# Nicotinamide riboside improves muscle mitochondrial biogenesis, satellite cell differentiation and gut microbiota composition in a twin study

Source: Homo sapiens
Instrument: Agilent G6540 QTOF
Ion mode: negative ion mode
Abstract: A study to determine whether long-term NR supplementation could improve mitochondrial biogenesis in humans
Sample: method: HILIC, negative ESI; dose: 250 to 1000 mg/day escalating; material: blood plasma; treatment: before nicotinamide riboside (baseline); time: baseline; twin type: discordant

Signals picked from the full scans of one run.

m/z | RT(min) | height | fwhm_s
298.998 | 4.25 | 8.7e2 | 13
228.992 | 4.25 | 8.1e2 | 20
396.995 | 4.26 | 1.3e3 | 9
592.999 | 4.26 | 1.1e3 | 12
362.994 | 4.26 | 1.1e3 | 15
550.999 | 4.26 | 1.0e3 | 4
556.995 | 4.26 | 9.3e2 | 13
581.007 | 4.26 | 8.9e2 | 5
706.998 | 4.26 | 8.8e2 | 5
684.993 | 4.26 | 8.5e2 | 9
474.994 | 4.27 | 1.1e3 | 18
576.990 | 4.27 | 1.1e3 | 5
526.999 | 4.27 | 1.0e3 | 51
700.997 | 4.27 | 1.0e3 | 20
508.996 | 4.27 | 9.5e2 | 28
869.012 | 4.27 | 8.6e2 | 4
582.995 | 4.27 | 8.6e2 | 7
744.999 | 4.27 | 8.4e2 | 15
480.993 | 4.27 | 8.3e2 | 10
478.992 | 4.27 | 8.1e2 | 15
318.987 | 4.28 | 1.2e3 | 5
292.987 | 4.28 | 1.1e3 | 66
698.995 | 4.28 | 9.7e2 | 10
573.003 | 4.28 | 9.6e2 | 3
605.001 | 4.28 | 9.3e2 | 17
342.990 | 4.28 | 8.8e2 | 6
398.995 | 4.28 | 8.7e2 | 17
571.002 | 4.29 | 1.1e3 | 35
690.999 | 4.29 | 9.7e2 | 9
635.004 | 4.29 | 9.3e2 | 4
661.001 | 4.29 | 9.3e2 | 20
823.014 | 4.29 | 9.2e2 | 9
731.002 | 4.29 | 9.0e2 | 20
569.001 | 4.30 | 1.2e3 | 23
420.993 | 4.30 | 9.8e2 | 20
506.989 | 4.30 | 9.0e2 | 13
526.991 | 4.30 | 8.8e2 | 6
726.995 | 4.30 | 8.2e2 | 4
406.992 | 4.31 | 1.0e3 | 15
418.990 | 4.31 | 1.0e3 | 4
529.003 | 4.31 | 9.5e2 | 6
320.997 | 4.31 | 9.3e2 | 4
130.993 | 4.31 | 9.2e2 | 39
799.002 | 4.31 | 8.7e2 | 17
769.003 | 4.31 | 8.5e2 | 40
689.000 | 4.31 | 8.2e2 | 14
312.993 | 4.32 | 9.6e2 | 7
694.993 | 4.32 | 9.5e2 | 4
307.001 | 4.32 | 9.0e2 | 10
498.999 | 4.33 | 1.1e3 | 16
465.001 | 4.33 | 1.0e3 | 21
494.985 | 4.33 | 9.1e2 | 15
594.989 | 4.33 | 9.1e2 | 4
400.997 | 4.33 | 8.9e2 | 6
662.998 | 4.33 | 8.3e2 | 13
659.005 | 4.33 | 8.3e2 | 16
494.993 | 4.34 | 1.2e3 | 21
512.999 | 4.34 | 1.0e3 | 18
410.994 | 4.34 | 9.6e2 | 23
683.001 | 4.34 | 8.9e2 | 10
714.999 | 4.34 | 8.8e2 | 24
664.997 | 4.34 | 8.4e2 | 25
226.993 | 4.35 | 1.1e3 | 9
739.002 | 4.35 | 1.0e3 | 29
240.989 | 4.35 | 9.9e2 | 13
677.006 | 4.35 | 9.3e2 | 20
535.004 | 4.35 | 9.0e2 | 4
692.999 | 4.35 | 8.4e2 | 9
352.990 | 4.36 | 9.8e2 | 6
544.988 | 4.36 | 9.0e2 | 6
708.992 | 4.36 | 8.7e2 | 8
651.003 | 4.36 | 8.5e2 | 12
418.994 | 4.37 | 1.1e3 | 14
402.995 | 4.37 | 1.1e3 | 12
505.003 | 4.37 | 1.0e3 | 6
318.982 | 4.37 | 9.5e2 | 3
518.993 | 4.37 | 9.4e2 | 12
672.998 | 4.37 | 9.2e2 | 54
773.002 | 4.37 | 9.2e2 | 19
338.992 | 4.37 | 8.9e2 | 5
644.992 | 4.37 | 8.9e2 | 16
520.993 | 4.38 | 9.3e2 | 10
422.989 | 4.38 | 9.3e2 | 6
805.006 | 4.38 | 8.1e2 | 15
807.003 | 4.39 | 1.0e3 | 36
610.994 | 4.39 | 9.4e2 | 4
556.999 | 4.39 | 9.0e2 | 12
742.995 | 4.39 | 8.5e2 | 6
530.998 | 4.40 | 1.2e3 | 32
294.993 | 4.40 | 1.1e3 | 5
488.993 | 4.40 | 9.9e2 | 6
354.994 | 4.40 | 9.6e2 | 25
595.000 | 4.40 | 9.1e2 | 8
825.011 | 4.40 | 9.0e2 | 43
284.998 | 4.40 | 8.7e2 | 8
542.999 | 4.40 | 8.3e2 | 20
396.992 | 4.41 | 1.2e3 | 6
372.996 | 4.41 | 1.1e3 | 7
538.994 | 4.41 | 1.0e3 | 15
549.000 | 4.41 | 1.0e3 | 12
613.005 | 4.41 | 9.9e2 | 17
502.994 | 4.41 | 9.7e2 | 13
719.007 | 4.41 | 9.3e2 | 10
643.002 | 4.41 | 9.2e2 | 21
493.003 | 4.41 | 8.8e2 | 3
320.994 | 4.41 | 8.8e2 | 4
496.995 | 4.41 | 8.1e2 | 16
296.997 | 4.42 | 1.1e3 | 12
322.996 | 4.42 | 1.0e3 | 12
486.995 | 4.42 | 9.8e2 | 4
751.009 | 4.42 | 9.6e2 | 7
694.999 | 4.42 | 9.5e2 | 10
134.865 | 4.42 | 9.4e2 | 21
547.003 | 4.42 | 9.3e2 | 13
544.998 | 4.42 | 9.3e2 | 7
567.001 | 4.42 | 8.8e2 | 11
648.994 | 4.42 | 8.8e2 | 9
801.003 | 4.42 | 8.7e2 | 34
524.991 | 4.42 | 8.5e2 | 6
757.005 | 4.42 | 8.4e2 | 30
500.996 | 4.43 | 1.1e3 | 17
678.997 | 4.43 | 9.4e2 | 8
522.998 | 4.43 | 9.4e2 | 11
518.999 | 4.43 | 9.3e2 | 11
981.009 | 4.43 | 9.0e2 | 9
383.001 | 4.43 | 8.1e2 | 9
304.991 | 4.43 | 8.1e2 | 9
394.985 | 4.44 | 1.2e3 | 15
474.991 | 4.44 | 1.1e3 | 8
452.995 | 4.44 | 1.1e3 | 17
250.994 | 4.44 | 1.0e3 | 16
434.997 | 4.44 | 9.1e2 | 10
378.996 | 4.44 | 9.0e2 | 12
621.002 | 4.44 | 8.2e2 | 13
681.006 | 4.45 | 1.1e3 | 12
424.993 | 4.45 | 1.0e3 | 10
456.992 | 4.45 | 1.0e3 | 10
332.996 | 4.45 | 1.0e3 | 27
574.996 | 4.45 | 1.0e3 | 4
432.997 | 4.45 | 1.0e3 | 8
444.987 | 4.45 | 9.0e2 | 17
307.000 | 4.45 | 9.0e2 | 10
668.998 | 4.45 | 8.8e2 | 12
625.003 | 4.45 | 8.8e2 | 10
652.996 | 4.45 | 8.4e2 | 15
819.004 | 4.45 | 8.2e2 | 25
272.994 | 4.45 | 8.2e2 | 13
284.995 | 4.45 | 8.2e2 | 6
787.002 | 4.46 | 1.2e3 | 13
585.000 | 4.46 | 1.1e3 | 21
280.986 | 4.46 | 9.9e2 | 18
586.994 | 4.46 | 9.4e2 | 6
322.992 | 4.46 | 9.2e2 | 12
655.001 | 4.46 | 9.2e2 | 12
550.999 | 4.46 | 9.1e2 | 12
675.002 | 4.46 | 8.6e2 | 7
669.011 | 4.46 | 8.4e2 | 4
610.995 | 4.46 | 8.3e2 | 7
735.006 | 4.46 | 8.2e2 | 12
601.000 | 4.46 | 8.2e2 | 11
432.992 | 4.47 | 1.1e3 | 13
314.990 | 4.47 | 1.0e3 | 12
417.001 | 4.47 | 1.0e3 | 10
614.997 | 4.47 | 9.7e2 | 9
230.990 | 4.47 | 9.7e2 | 6
368.994 | 4.48 | 1.2e3 | 6
454.999 | 4.48 | 9.3e2 | 10
581.002 | 4.48 | 9.1e2 | 12
850.999 | 4.48 | 8.8e2 | 10
499.003 | 4.48 | 8.6e2 | 9
392.987 | 4.48 | 8.5e2 | 6
414.999 | 4.48 | 8.2e2 | 6
408.994 | 4.49 | 1.2e3 | 9
218.988 | 4.49 | 1.2e3 | 10
458.992 | 4.49 | 1.0e3 | 19
544.986 | 4.49 | 1.0e3 | 6
692.996 | 4.49 | 9.3e2 | 6
478.997 | 4.49 | 8.6e2 | 4
388.999 | 4.49 | 8.5e2 | 4
863.003 | 4.49 | 8.1e2 | 13
376.991 | 4.50 | 1.1e3 | 13
616.997 | 4.50 | 1.1e3 | 24
582.996 | 4.50 | 9.8e2 | 6
430.994 | 4.50 | 9.7e2 | 22
627.002 | 4.50 | 9.6e2 | 5
630.997 | 4.50 | 9.2e2 | 6
528.996 | 4.50 | 9.0e2 | 14
316.994 | 4.50 | 8.3e2 | 6
356.996 | 4.51 | 1.0e3 | 5
494.995 | 4.51 | 9.5e2 | 8
288.995 | 4.51 | 9.1e2 | 7
314.993 | 4.51 | 9.0e2 | 4
334.996 | 4.51 | 9.0e2 | 7
482.995 | 4.51 | 8.8e2 | 5
446.996 | 4.51 | 8.6e2 | 10
298.997 | 4.51 | 8.5e2 | 12
396.996 | 4.52 | 1.3e3 | 5
564.992 | 4.52 | 1.1e3 | 4
488.999 | 4.52 | 1.1e3 | 6
344.988 | 4.52 | 9.5e2 | 8
